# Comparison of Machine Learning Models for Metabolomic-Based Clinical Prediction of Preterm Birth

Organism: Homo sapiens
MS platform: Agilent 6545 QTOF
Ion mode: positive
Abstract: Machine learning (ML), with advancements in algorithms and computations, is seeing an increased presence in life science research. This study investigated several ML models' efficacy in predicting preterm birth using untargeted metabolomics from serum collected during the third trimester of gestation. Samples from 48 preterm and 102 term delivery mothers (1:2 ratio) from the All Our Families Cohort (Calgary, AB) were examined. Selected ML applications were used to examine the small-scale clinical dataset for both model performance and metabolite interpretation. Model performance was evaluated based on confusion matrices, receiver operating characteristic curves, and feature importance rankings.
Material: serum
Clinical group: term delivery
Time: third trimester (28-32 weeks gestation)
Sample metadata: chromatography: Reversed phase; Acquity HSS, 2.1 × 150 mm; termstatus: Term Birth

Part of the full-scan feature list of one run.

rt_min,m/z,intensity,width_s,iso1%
14.12,285.912,3.3e2,3,-
14.14,311.928,2.7e2,9,-
14.16,252.972,3.0e2,5,-
14.17,260.931,3.2e2,10,-
14.17,102.954,3.0e2,3,-
14.17,74.938,2.7e2,2,-
14.18,100.111,3.0e2,4,-
14.19,418.327,3.7e2,4,-
14.20,441.404,3.2e2,3,-
14.21,101.071,2.9e2,3,-
14.22,366.137,3.2e2,7,-
14.25,323.883,4.0e2,18,-
14.25,157.083,3.2e2,12,-
14.28,238.906,2.5e2,3,-
14.30,144.962,2.6e2,3,-
14.31,105.953,1.1e3,90,-
14.31,86.941,3.0e2,11,-
14.31,102.954,3.6e2,16,-
14.33,157.083,3.1e2,2,-
14.34,298.345,2.9e2,4,-
14.37,101.071,3.4e2,10,-
14.37,388.210,3.0e2,4,-
14.39,413.265,6.0e2,5,-
14.39,285.911,3.2e2,4,-
14.39,90.935,2.7e2,3,-
14.39,447.902,2.4e2,3,-
14.39,145.985,5.0e2,76,-
14.40,100.112,2.8e2,5,-
14.45,306.894,4.3e2,55,-
14.45,447.902,3.1e2,3,-
14.46,393.296,9.2e2,5,-
14.47,238.906,2.6e2,5,-
14.48,285.911,3.0e2,2,-
14.48,379.915,2.7e2,8,-
14.48,101.071,3.1e2,4,-
14.49,269.208,4.5e2,27,-
14.51,86.941,3.9e2,6,-
14.54,629.233,7.6e2,4,37
14.54,583.253,2.7e2,4,-
14.55,641.189,5.9e2,7,-
